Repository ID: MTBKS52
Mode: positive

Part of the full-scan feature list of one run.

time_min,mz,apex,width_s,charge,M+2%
7.31,115.963,2.2e1,9,-,-
7.32,114.963,1.4e1,6,-,-
7.33,110.016,3.1e1,18,-,-
7.33,159.965,1.5e1,15,-,-
7.33,241.879,1.4e1,7,-,-
7.35,154.989,1.5e1,2,-,-
7.36,112.959,1.8e1,4,-,-
7.37,140.999,8.6e0,4,-,-
7.37,115.960,2.3e1,8,-,-
7.37,159.965,1.5e1,15,-,-
7.37,226.172,1.1e1,5,-,-
7.38,401.183,1.5e1,3,-,-
7.39,111.518,1.1e1,11,-,-
7.40,112.954,2.0e1,10,-,-
7.42,184.984,1.8e1,3,-,-
7.42,171.989,1.5e1,4,-,-
7.42,114.968,1.4e1,6,-,-
7.42,258.882,1.2e1,4,-,-
7.44,158.002,1.4e1,5,-,-
7.45,100.507,2.3e1,7,-,-
7.45,102.015,8.1e0,5,-,-
7.46,141.955,4.2e1,3,-,-
7.47,110.018,2.3e1,12,-,-
7.50,141.958,5.0e1,6,-,-
7.50,147.112,2.2e1,6,-,-
7.50,241.880,1.8e1,3,-,-
7.51,115.964,1.8e1,14,-,-
7.51,157.083,1.1e1,4,-,-
7.52,184.980,2.0e1,4,-,-
7.53,241.885,1.5e1,4,-,-
7.54,159.960,1.6e1,5,-,-
7.56,266.058,5.6e1,7,-,-
7.56,149.130,3.9e1,9,-,-
7.56,147.117,2.5e1,5,-,-
7.57,307.084,5.5e1,7,-,-
7.57,385.162,5.4e1,5,-,-
7.57,613.287,1.7e1,4,-,-
7.57,133.102,1.6e1,5,-,-
7.58,159.112,1.9e1,4,-,-
7.58,117.935,1.4e1,7,-,-
7.59,267.066,2.5e1,5,-,-
7.59,367.139,2.3e1,4,-,-
7.60,157.998,1.5e1,12,-,-
7.62,100.508,1.6e1,10,-,-
7.63,111.978,2.1e1,5,-,-
7.64,156.968,1.6e1,6,-,-
7.65,599.315,4.9e1,3,-,-
7.65,157.084,8.1e0,4,-,-
7.66,133.098,2.6e1,6,-,-
7.66,110.015,2.6e1,7,-,-
7.66,111.518,1.4e1,13,-,-
7.67,227.126,5.5e1,7,-,-
7.67,483.228,5.1e1,3,-,-
7.68,271.086,4.4e1,5,-,-
7.68,135.115,3.1e1,4,-,-
7.68,601.285,1.7e1,5,-,-
7.68,198.151,1.1e1,6,-,-
7.68,177.125,9.3e0,3,-,-
7.69,119.082,2.1e1,7,-,-
7.69,239.061,1.9e1,4,-,-
7.69,270.087,1.7e1,4,-,-
7.69,167.141,1.5e1,4,-,-
7.70,105.064,1.1e1,3,-,-
7.70,182.984,1.1e1,7,-,-
7.70,154.994,9.9e0,5,-,-
7.70,115.960,2.0e1,4,-,-
7.70,139.989,1.5e1,8,-,-
7.73,269.084,6.4e1,8,-,-
7.73,268.076,2.5e1,4,-,-
7.73,483.226,2.1e1,3,-,-
7.73,137.132,1.1e1,3,-,-
7.74,111.983,2.5e1,3,-,-
7.75,169.976,2.1e1,6,-,-
7.75,135.109,1.2e1,3,-,-
7.75,128.948,6.3e1,6,-,-
7.75,176.968,9.1e0,2,-,-
7.77,110.018,2.1e1,10,-,-
7.78,111.981,2.7e1,4,-,-
7.79,186.955,6.3e1,17,-,-
7.79,114.966,1.5e1,6,-,-
7.81,145.925,1.8e1,5,-,-
7.81,138.976,8.1e0,8,-,-
7.82,154.994,1.1e1,5,-,-
7.83,157.999,1.9e1,11,-,-
7.84,117.962,9.1e0,3,-,-
7.85,159.961,1.8e1,6,-,-
7.85,145.921,1.2e1,5,-,-
7.87,113.962,6.8e1,33,-,-
7.87,199.986,8.1e0,5,-,-
7.88,111.983,3.1e1,5,-,-
7.90,141.957,5.2e1,27,-,-
7.90,607.313,1.5e1,4,-,-
7.92,549.292,6.0e1,8,-,-
7.92,139.983,2.0e1,5,-,-
7.92,236.934,1.0e1,6,-,-
7.92,149.951,9.1e0,3,-,-
7.93,549.299,6.1e1,3,-,-
7.93,100.506,2.5e1,10,-,-
7.93,301.252,2.1e1,7,-,-
7.93,299.242,8.1e0,3,-,-
7.95,111.983,3.3e1,5,-,-
7.97,130.004,1.3e1,5,-,-
7.98,568.306,8.1e0,2,-,-
8.01,139.988,2.5e1,5,-,-
8.02,184.985,1.2e1,5,-,-
8.03,111.517,1.5e1,6,-,-
8.04,139.983,1.8e1,4,-,-
8.05,102.010,1.4e1,7,-,-
8.06,100.508,2.2e1,4,-,-
8.06,114.967,1.5e1,10,-,-
8.07,113.009,8.1e0,5,-,-
8.08,129.952,8.1e0,3,-,-
8.09,169.976,2.0e1,8,-,-
8.09,241.882,1.8e1,6,-,-
8.09,149.946,1.0e1,4,-,-
8.10,158.000,1.3e1,2,-,-
8.10,126.960,9.1e0,3,-,-
8.11,154.988,1.8e1,3,-,-
8.11,131.971,8.1e0,3,-,-
8.13,236.937,9.1e0,6,-,-
8.14,182.972,1.7e1,6,-,-
8.15,124.954,8.1e0,3,-,-
8.16,110.016,2.6e1,23,-,-
8.16,111.515,9.1e0,2,-,-
8.19,114.967,1.3e1,7,-,-
8.20,112.014,5.0e1,60,-,-
8.20,157.999,1.8e1,6,-,-
8.22,130.966,6.3e1,6,-,-
8.22,143.959,2.0e1,6,-,-
8.23,113.961,6.3e1,9,-,-
8.23,117.960,1.0e1,7,-,-
8.23,100.010,9.1e0,4,-,-
8.23,236.942,7.8e0,4,-,-
8.24,199.978,9.1e0,6,-,-
8.24,111.982,2.8e1,4,-,-
8.25,110.015,3.2e1,11,-,-
8.25,112.963,1.6e1,5,-,-
8.26,130.967,5.9e1,5,-,-
8.26,154.986,2.0e1,4,-,-
8.27,111.518,1.8e1,6,-,-
8.28,141.955,4.7e1,6,-,-
8.30,187.961,8.1e0,4,-,-
8.30,169.977,1.8e1,7,-,-
8.30,112.515,9.9e0,5,-,-
8.30,147.969,8.1e0,4,-,-
8.31,113.012,1.0e1,10,-,-
8.31,101.507,8.1e0,5,-,-
8.35,130.965,6.4e1,48,-,-
8.36,145.932,2.0e1,4,-,-
8.37,113.965,6.5e1,9,-,-
8.38,112.518,1.1e1,4,-,-
8.38,176.973,8.6e0,9,-,-
8.39,126.954,1.1e1,3,-,-
8.41,112.957,1.8e1,4,-,-
8.41,143.953,1.2e1,3,-,-
8.44,100.506,2.5e1,10,-,-
8.44,112.512,1.0e1,8,-,-
8.45,157.079,8.1e0,4,-,-
8.46,258.885,1.2e1,3,-,-
8.46,145.924,9.1e0,6,-,-
8.47,182.958,9.1e0,4,-,-
8.48,223.062,1.2e1,5,-,-
8.50,154.968,1.1e1,2,-,-
8.53,141.953,3.1e1,4,-,-
8.55,169.972,2.3e1,6,-,-
8.56,141.957,5.1e1,12,-,-
8.58,143.955,1.9e1,8,-,-
8.58,143.064,9.1e0,4,-,-
8.58,117.959,8.9e0,4,-,-
8.59,101.069,8.1e0,3,-,-
8.59,165.976,8.1e0,3,-,-
8.63,112.517,1.0e1,15,-,-
8.63,157.078,1.4e1,9,-,-
8.64,169.979,1.8e1,6,-,-
8.64,125.966,8.9e0,2,-,-
8.66,115.964,2.4e1,12,-,-
8.66,112.960,1.9e1,4,-,-
8.67,241.882,1.8e1,4,-,-
8.67,199.990,9.1e0,3,-,-
8.68,171.988,1.2e1,6,-,-
8.68,113.014,8.1e0,4,-,-
8.69,171.993,2.0e1,13,-,-
8.69,114.968,1.4e1,8,-,-
8.70,128.946,6.0e1,5,-,-
8.71,154.984,1.9e1,7,-,-
8.71,111.517,1.9e1,21,-,-
8.71,143.957,1.7e1,5,-,-
8.71,145.923,8.6e0,3,-,-
8.73,140.953,9.1e0,3,-,-
8.74,112.955,2.2e1,10,-,-
8.76,141.958,6.2e1,20,-,-
8.76,139.986,2.2e1,8,-,-
8.77,182.972,1.8e1,8,-,-
8.77,256.895,8.1e0,2,-,-
8.79,115.960,1.9e1,10,-,-
8.79,142.963,9.1e0,4,-,-
8.79,241.879,1.5e1,8,-,-
8.79,154.987,1.5e1,5,-,-
8.80,186.955,6.5e1,16,-,-
8.80,145.924,1.9e1,4,-,-
8.82,112.516,9.1e0,8,-,-
8.84,169.976,2.2e1,9,-,-
8.84,111.519,1.8e1,10,-,-
8.85,143.956,1.9e1,5,-,-
8.85,149.954,1.1e1,4,-,-
8.88,100.011,9.1e0,14,-,-
8.90,156.969,1.6e1,5,-,-
8.90,243.875,8.1e0,6,-,-
8.91,157.077,1.0e1,5,-,-
8.93,139.983,2.4e1,4,-,-
8.93,112.514,9.1e0,12,-,-
8.94,159.965,2.0e1,5,-,-
8.94,275.199,9.1e0,3,-,-
8.95,137.958,8.1e0,3,-,-
8.98,156.969,1.8e1,5,-,-
8.99,241.877,2.2e1,7,-,-
9.00,100.507,2.7e1,36,-,-
9.00,117.959,1.3e1,4,-,-
9.01,154.987,1.8e1,3,-,-
9.03,186.957,5.9e1,6,-,-
9.03,115.965,2.5e1,3,-,-
9.03,114.967,1.1e1,9,-,-
9.03,140.969,8.1e0,4,-,-
9.05,111.983,3.2e1,18,-,-
9.05,112.957,2.0e1,12,-,-
9.06,130.965,6.1e1,28,-,-
9.06,466.219,4.8e1,10,-,-
9.06,159.961,1.6e1,5,-,-
9.06,101.066,1.0e1,5,-,-
9.06,149.953,9.1e0,5,-,-
9.07,404.206,5.1e1,7,-,-
9.07,486.093,2.8e1,4,-,-
9.07,790.361,2.7e1,5,-,-
9.07,113.014,1.1e1,6,-,-
9.07,121.062,3.4e1,7,-,-
9.07,111.515,1.6e1,5,-,-
9.07,440.087,1.2e1,4,-,-
9.09,171.989,1.2e1,3,-,-
9.09,434.238,1.0e1,7,-,-
9.09,235.010,8.8e0,4,-,-
9.10,366.041,1.5e1,5,-,-
9.10,126.960,1.0e1,4,-,-
9.10,172.975,8.1e0,5,-,-
9.12,267.117,3.5e1,7,1,-
9.12,303.880,1.0e1,7,-,-
9.12,115.966,2.1e1,6,-,-
9.12,149.950,9.1e0,6,-,-
9.13,145.928,1.5e1,4,-,-
9.14,404.198,3.6e1,3,-,-
9.14,184.980,2.0e1,6,-,-
9.14,199.986,1.0e1,7,-,-
9.15,433.236,3.6e1,5,-,-
9.16,267.121,3.1e1,3,-,-
9.16,110.517,8.1e0,8,-,-
9.17,795.327,1.6e1,5,-,-
9.17,411.167,9.1e0,4,-,-
9.18,186.955,5.6e1,24,-,-
9.20,141.956,4.7e1,14,-,-
9.20,149.957,9.7e0,4,-,-
9.21,241.880,2.3e1,4,-,-
9.21,113.016,1.1e1,5,-,-
9.22,169.971,1.3e1,5,-,-
9.22,140.998,1.2e1,4,-,-
9.22,112.516,1.1e1,6,-,-
9.23,142.964,1.3e1,3,-,-
9.23,487.086,1.1e1,5,-,-
9.23,117.957,9.2e0,2,-,-
9.23,169.977,2.3e1,6,-,-
9.23,154.987,1.8e1,8,-,-
9.23,111.516,1.4e1,6,-,-
9.26,143.959,2.0e1,7,-,-
9.26,100.008,9.1e0,3,-,-
9.27,140.995,1.6e1,3,-,-
9.28,117.930,8.1e0,5,-,-
9.29,186.959,6.5e1,4,-,-
9.30,157.081,1.0e1,6,-,-
9.31,145.929,1.4e1,4,-,-
9.31,113.012,1.1e1,3,-,-
9.32,115.962,2.1e1,6,-,-
9.32,117.964,1.0e1,5,-,-
9.33,112.518,1.3e1,4,-,-
9.34,184.985,2.1e1,4,-,-
9.34,143.955,1.9e1,5,-,-
9.36,111.519,2.2e1,9,-,-
9.37,112.957,2.3e1,6,-,-
9.37,143.960,1.7e1,4,-,-
9.37,149.024,1.0e1,3,-,-
9.40,154.990,1.9e1,5,-,-
9.41,139.987,2.4e1,6,-,-
9.42,171.994,1.6e1,5,-,-
9.42,112.514,1.2e1,8,-,-
9.44,184.983,2.2e1,4,-,-
9.45,111.983,2.5e1,4,-,-
9.46,159.959,2.5e1,4,-,-
9.46,169.978,2.0e1,7,-,-
9.47,186.953,6.0e1,6,-,-
9.47,114.967,1.3e1,6,-,-
9.47,101.072,1.1e1,3,-,-
9.47,102.025,9.5e0,5,-,-
9.50,158.001,1.5e1,6,-,-
9.51,111.979,2.5e1,4,-,-
9.52,186.957,6.3e1,9,-,-
9.52,128.952,5.5e1,8,-,-
9.53,140.990,1.4e1,18,-,-
9.53,153.989,8.6e0,4,-,-
9.53,144.979,8.1e0,5,-,-
9.54,100.013,1.1e1,9,-,-
9.54,113.011,9.1e0,4,-,-
9.54,274.871,8.7e0,4,-,-
9.56,241.883,2.9e1,11,-,-
9.56,143.964,1.7e1,3,-,-
9.56,112.955,1.6e1,5,-,-
9.56,213.889,8.1e0,5,-,-
9.57,112.014,5.9e1,63,-,-
9.59,141.958,5.2e1,29,-,-
9.61,184.984,1.9e1,6,-,-
9.61,140.995,1.3e1,6,-,-
9.61,153.982,1.2e1,6,-,-
9.62,111.980,1.7e1,4,-,-
9.63,115.965,2.0e1,8,-,-
9.65,114.974,8.1e0,9,-,-
9.67,100.008,1.0e1,4,-,-
9.70,154.994,1.2e1,5,-,-
9.71,112.963,2.2e1,9,-,-
9.72,159.954,1.2e1,5,-,-
9.72,172.981,1.1e1,7,-,-
9.74,128.952,5.5e1,9,-,-
9.75,113.014,1.6e1,4,-,-
9.76,111.518,2.0e1,22,-,-
9.77,111.980,2.9e1,11,-,-
9.77,145.950,1.3e1,5,-,-
9.77,126.954,8.1e0,4,-,-
9.78,139.982,2.6e1,3,-,-
9.78,112.958,2.0e1,6,-,-
9.78,114.966,1.1e1,6,-,-
9.78,142.966,1.0e1,3,-,-
9.78,145.921,9.7e0,5,-,-
9.78,137.988,8.7e0,3,-,-
9.79,143.959,2.6e1,9,-,-
9.79,241.886,2.2e1,7,-,-
9.80,157.077,1.5e1,11,-,-
9.81,110.016,3.6e1,86,-,-
9.82,182.964,1.6e1,7,-,-
9.82,154.989,1.6e1,7,-,-
9.82,100.012,9.1e0,4,-,-
9.83,184.983,1.7e1,5,-,-
9.83,333.207,9.1e0,6,-,-
9.83,171.994,1.5e1,7,-,-
9.83,112.514,1.1e1,10,-,-
9.85,115.962,2.4e1,18,-,-
9.87,183.077,1.0e1,4,-,-
9.88,142.961,8.3e0,6,-,-
9.89,101.068,1.3e1,4,-,-
9.89,100.509,2.8e1,5,-,-
9.89,184.988,2.3e1,5,-,-
9.89,111.517,1.8e1,9,-,-
9.89,114.971,1.4e1,5,-,-
9.90,169.975,2.1e1,4,-,-
9.90,144.983,9.1e0,7,-,-
9.91,100.009,8.1e0,5,-,-
9.92,112.952,1.6e1,3,-,-
9.92,113.017,1.1e1,5,-,-
9.92,117.934,1.1e1,3,-,-
9.93,128.950,5.8e1,17,-,-
9.93,112.960,1.4e1,11,-,-
9.94,143.061,1.0e1,4,-,-
9.95,139.991,2.5e1,5,-,-
9.95,165.986,9.1e0,7,-,-
9.96,186.953,6.1e1,6,-,-
9.96,241.882,2.3e1,3,-,-
9.97,112.515,1.4e1,9,-,-
9.98,143.067,9.1e0,6,-,-
10.00,139.986,3.5e1,12,-,-
10.00,117.933,8.3e0,4,-,-
10.00,143.961,2.4e1,7,-,-
10.00,102.031,1.0e1,6,-,-
10.01,154.990,1.6e1,6,-,-
10.01,159.965,1.5e1,5,-,-
10.03,446.253,3.1e1,8,-,-
10.03,460.261,2.1e1,8,-,-
10.03,169.973,1.8e1,6,-,-
10.03,416.214,1.8e1,6,-,-
10.05,114.968,9.1e0,6,-,-
10.05,182.994,8.2e0,4,-,-
10.05,110.019,3.5e1,4,-,-
10.05,437.201,1.6e1,6,-,-
10.05,113.016,1.3e1,3,-,-
10.05,101.504,9.1e0,3,-,-
10.06,101.072,8.1e0,6,-,-
10.07,446.246,2.8e1,9,-,-
10.08,143.955,2.2e1,5,-,-
10.09,153.984,1.5e1,4,-,-
10.10,346.292,1.3e1,3,-,-
10.10,140.959,9.1e0,3,-,-
10.11,186.956,6.1e1,6,-,-
10.11,112.954,1.9e1,4,-,-
10.13,111.519,2.9e1,23,-,-
10.13,145.931,2.1e1,4,-,-
10.15,141.958,5.5e1,17,-,-
10.15,143.065,1.0e1,4,-,-
